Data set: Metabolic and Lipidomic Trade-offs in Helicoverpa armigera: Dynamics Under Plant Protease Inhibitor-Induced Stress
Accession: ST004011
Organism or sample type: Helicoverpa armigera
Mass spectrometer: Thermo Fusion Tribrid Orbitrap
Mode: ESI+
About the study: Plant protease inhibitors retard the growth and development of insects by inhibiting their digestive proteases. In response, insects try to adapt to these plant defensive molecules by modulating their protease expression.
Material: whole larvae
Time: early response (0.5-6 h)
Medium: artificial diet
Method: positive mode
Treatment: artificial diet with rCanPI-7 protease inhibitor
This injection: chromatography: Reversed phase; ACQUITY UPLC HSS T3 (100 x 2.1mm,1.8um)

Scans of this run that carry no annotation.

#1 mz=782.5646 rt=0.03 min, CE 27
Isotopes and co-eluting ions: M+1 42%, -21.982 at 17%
184.072 (999)

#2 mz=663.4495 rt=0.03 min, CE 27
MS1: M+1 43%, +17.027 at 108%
84.056 (57), 95.871 (61), 137.913 (60), 216.888 (60), 407.909 (77), 439.200 (164), 495.262 (999), 551.325 (758), 607.388 (318), 632.930 (65)

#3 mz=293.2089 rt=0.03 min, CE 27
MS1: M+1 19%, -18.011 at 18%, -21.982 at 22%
81.069 (37), 84.024 (35), 92.113 (37), 95.085 (33), 101.059 (95), 137.095 (34), 149.022 (88), 156.947 (50), 293.209 (999)

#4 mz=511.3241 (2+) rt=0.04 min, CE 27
87.043 (244), 89.059 (999), 118.871 (173), 131.070 (179), 133.085 (900), 155.098 (206), 173.496 (481), 173.505 (386), 177.111 (422), 178.156 (184), 190.038 (184), 221.136 (244), 229.200 (184), 377.133 (184), 395.585 (171), 517.129 (190), 534.804 (187), 750.481 (170), 814.484 (176), 829.789 (198), 864.267 (193), 898.716 (198)

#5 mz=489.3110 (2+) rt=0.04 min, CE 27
80.054 (149), 82.426 (119), 87.043 (157), 89.059 (999), 90.976 (137), 104.146 (117), 124.080 (166), 133.085 (796), 133.746 (127), 139.952 (123), 147.868 (125), 155.098 (209), 158.963 (365), 168.106 (146), 173.497 (550), 177.111 (503), 216.921 (720), 221.137 (188), 226.951 (595), 240.272 (146), 275.407 (119), 679.812 (133)

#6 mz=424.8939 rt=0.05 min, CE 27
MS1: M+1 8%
90.976 (492), 100.992 (43), 167.093 (44), 220.933 (999), 288.920 (313), 289.916 (56)

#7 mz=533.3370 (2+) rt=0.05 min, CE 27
75.743 (194), 78.494 (140), 87.043 (183), 88.660 (167), 89.059 (844), 101.228 (159), 107.024 (146), 108.876 (164), 115.062 (154), 133.085 (999), 140.654 (157), 140.819 (161), 146.092 (172), 173.503 (373), 177.111 (483), 199.124 (162), 202.894 (171), 221.137 (223), 408.768 (195), 650.436 (180), 857.106 (177), 862.535 (241)

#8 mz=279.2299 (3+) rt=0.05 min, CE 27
80.947 (234), 81.069 (78), 87.043 (44), 95.085 (85), 109.101 (69), 121.100 (40), 135.116 (43), 147.116 (50), 149.022 (999), 164.920 (48), 173.502 (154), 261.219 (58), 279.231 (135)

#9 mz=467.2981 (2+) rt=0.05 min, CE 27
80.054 (278), 81.880 (119), 87.043 (195), 89.059 (999), 102.067 (155), 104.855 (126), 128.865 (126), 133.085 (856), 139.574 (144), 168.525 (129), 173.496 (557), 173.506 (380), 177.111 (422), 221.136 (280), 361.582 (143), 364.023 (149), 401.694 (148), 405.882 (162), 405.919 (171), 585.451 (150), 748.820 (142)

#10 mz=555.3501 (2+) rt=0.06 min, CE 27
82.140 (146), 82.180 (129), 83.427 (134), 87.846 (136), 89.059 (606), 89.414 (125), 99.196 (133), 116.622 (124), 121.019 (139), 133.085 (589), 157.512 (124), 173.500 (999), 177.111 (411), 181.656 (132), 209.711 (171), 215.165 (179), 262.791 (146), 349.551 (211), 354.885 (122), 405.933 (151), 873.909 (150)

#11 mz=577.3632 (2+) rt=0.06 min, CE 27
77.032 (189), 89.059 (751), 89.212 (179), 118.680 (180), 133.085 (735), 173.498 (999), 177.111 (206), 182.441 (242), 231.673 (196), 318.769 (175), 407.317 (245), 411.011 (224), 424.098 (208), 432.284 (225), 773.992 (233), 804.043 (223)

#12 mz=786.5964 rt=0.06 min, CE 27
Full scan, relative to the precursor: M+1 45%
85.925 (44), 131.032 (43), 148.818 (60), 148.828 (77), 148.837 (149), 148.847 (137), 148.857 (100), 148.866 (55), 174.948 (44), 184.072 (999), 208.187 (42), 402.713 (53), 669.155 (50), 701.331 (54), 770.094 (50)

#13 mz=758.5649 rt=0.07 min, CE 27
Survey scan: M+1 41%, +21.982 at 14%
184.072 (999), 263.866 (50), 332.265 (43), 335.044 (55), 345.346 (41), 566.535 (46), 619.345 (49)

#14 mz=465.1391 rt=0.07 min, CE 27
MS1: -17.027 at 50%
91.057 (153), 95.025 (60), 124.154 (60), 135.002 (81), 148.827 (93), 148.834 (122), 148.841 (199), 148.848 (164), 148.854 (112), 148.861 (98), 148.867 (82), 148.874 (66), 149.044 (102), 246.263 (66), 328.833 (66), 343.014 (92), 344.015 (205), 360.028 (237), 361.024 (490), 362.024 (999), 432.083 (389), 448.118 (64)

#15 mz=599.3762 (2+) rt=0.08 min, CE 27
87.043 (147), 89.059 (833), 102.067 (137), 124.080 (103), 133.085 (999), 148.826 (100), 148.832 (100), 148.839 (142), 148.846 (171), 148.853 (100), 148.859 (131), 148.866 (76), 155.098 (143), 173.500 (268), 177.111 (444), 199.124 (186), 200.951 (100), 221.137 (138), 283.172 (83), 326.897 (74), 599.384 (138), 1041.150 (72)

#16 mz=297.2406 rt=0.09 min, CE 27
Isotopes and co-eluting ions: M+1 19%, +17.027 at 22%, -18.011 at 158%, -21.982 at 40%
81.069 (577), 93.069 (380), 95.085 (999), 109.101 (848), 120.841 (357), 121.100 (430), 123.116 (436), 135.116 (353), 157.055 (327), 183.137 (392), 196.132 (382), 217.026 (321), 252.194 (499), 261.220 (490), 279.230 (511), 297.238 (869)

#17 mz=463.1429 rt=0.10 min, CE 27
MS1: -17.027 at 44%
91.057 (129), 149.044 (109), 167.054 (102), 341.015 (66), 342.015 (208), 359.026 (324), 360.026 (999), 430.086 (249)

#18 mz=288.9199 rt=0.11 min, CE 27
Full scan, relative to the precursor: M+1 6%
90.976 (999), 220.933 (91)

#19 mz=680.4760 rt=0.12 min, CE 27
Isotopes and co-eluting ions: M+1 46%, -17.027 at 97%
82.027 (73), 84.865 (69), 228.944 (87), 251.902 (86), 262.706 (73), 322.205 (77), 404.217 (76), 495.264 (765), 507.159 (82), 551.325 (999), 607.387 (990), 663.454 (345)

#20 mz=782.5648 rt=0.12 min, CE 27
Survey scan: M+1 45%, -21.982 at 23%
86.096 (46), 184.072 (999), 407.688 (42)

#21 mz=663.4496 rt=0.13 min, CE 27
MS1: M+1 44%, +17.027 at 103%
302.073 (64), 396.368 (56), 439.201 (93), 495.263 (999), 549.507 (63), 551.325 (654), 589.836 (62), 607.387 (238)

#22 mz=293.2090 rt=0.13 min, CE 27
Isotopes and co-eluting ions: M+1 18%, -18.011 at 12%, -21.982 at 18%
92.094 (37), 101.059 (94), 128.826 (34), 148.810 (38), 148.818 (31), 148.828 (67), 148.839 (83), 148.848 (116), 148.857 (61), 148.867 (52), 149.023 (60), 293.209 (999)

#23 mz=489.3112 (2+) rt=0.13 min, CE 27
87.043 (124), 89.059 (833), 90.976 (140), 92.445 (119), 133.085 (999), 155.098 (124), 158.963 (201), 166.485 (109), 173.495 (390), 173.505 (326), 177.111 (448), 216.921 (711), 221.137 (144), 226.950 (742), 265.300 (125), 279.612 (124), 408.440 (123), 506.405 (113), 632.686 (119), 644.818 (110), 834.597 (111), 858.043 (117)

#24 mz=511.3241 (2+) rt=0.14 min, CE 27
80.054 (161), 89.059 (853), 110.664 (124), 111.802 (128), 133.085 (999), 143.820 (135), 162.819 (123), 173.499 (707), 177.111 (505), 199.124 (210), 214.687 (135), 221.137 (244), 267.779 (135), 340.277 (136), 365.450 (128), 406.329 (125), 437.501 (120), 438.891 (134), 585.771 (128), 665.816 (134), 793.009 (141), 935.666 (149)

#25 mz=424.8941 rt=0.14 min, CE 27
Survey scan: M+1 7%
90.976 (464), 119.988 (49), 164.918 (48), 179.074 (52), 220.933 (999), 272.186 (48), 272.720 (45), 288.920 (342), 315.960 (52)

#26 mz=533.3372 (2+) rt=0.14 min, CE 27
89.059 (896), 97.791 (153), 110.215 (148), 111.976 (148), 112.825 (155), 133.085 (811), 155.098 (202), 157.952 (186), 167.870 (167), 171.558 (150), 173.498 (999), 177.111 (485), 192.241 (170), 221.137 (294), 244.219 (150), 353.185 (175), 406.015 (218), 406.045 (184), 562.180 (164), 592.660 (176), 955.162 (175), 961.571 (185)

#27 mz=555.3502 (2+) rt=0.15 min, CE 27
80.445 (290), 85.577 (263), 87.044 (279), 89.059 (783), 93.701 (242), 119.697 (245), 127.537 (240), 133.085 (999), 137.465 (241), 148.799 (237), 148.828 (311), 148.836 (637), 148.847 (808), 148.857 (443), 148.865 (249), 173.499 (730), 177.111 (534), 221.137 (271), 350.889 (311), 572.619 (264), 863.363 (265), 905.464 (248)

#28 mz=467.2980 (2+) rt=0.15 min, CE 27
77.692 (186), 89.059 (662), 91.695 (148), 97.028 (140), 102.067 (190), 104.959 (146), 124.080 (191), 133.085 (999), 173.268 (160), 173.500 (751), 177.111 (519), 221.137 (182), 314.998 (175), 348.405 (165), 356.709 (171), 364.024 (187), 449.330 (146), 529.643 (157), 550.801 (154), 563.053 (167), 823.513 (156), 886.321 (159)

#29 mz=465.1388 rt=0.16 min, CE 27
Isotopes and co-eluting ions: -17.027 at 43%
91.057 (104), 145.957 (65), 145.997 (66), 149.044 (116), 150.043 (73), 151.040 (63), 217.258 (65), 328.831 (132), 329.145 (81), 342.018 (79), 343.014 (82), 344.014 (164), 360.026 (295), 361.023 (428), 362.024 (999), 390.946 (81), 432.083 (437)

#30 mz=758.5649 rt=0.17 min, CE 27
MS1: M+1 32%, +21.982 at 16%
88.938 (46), 179.831 (49), 182.169 (46), 184.072 (999), 195.127 (47), 202.833 (45), 210.013 (48), 266.828 (51), 270.780 (49), 302.064 (44), 495.395 (51)
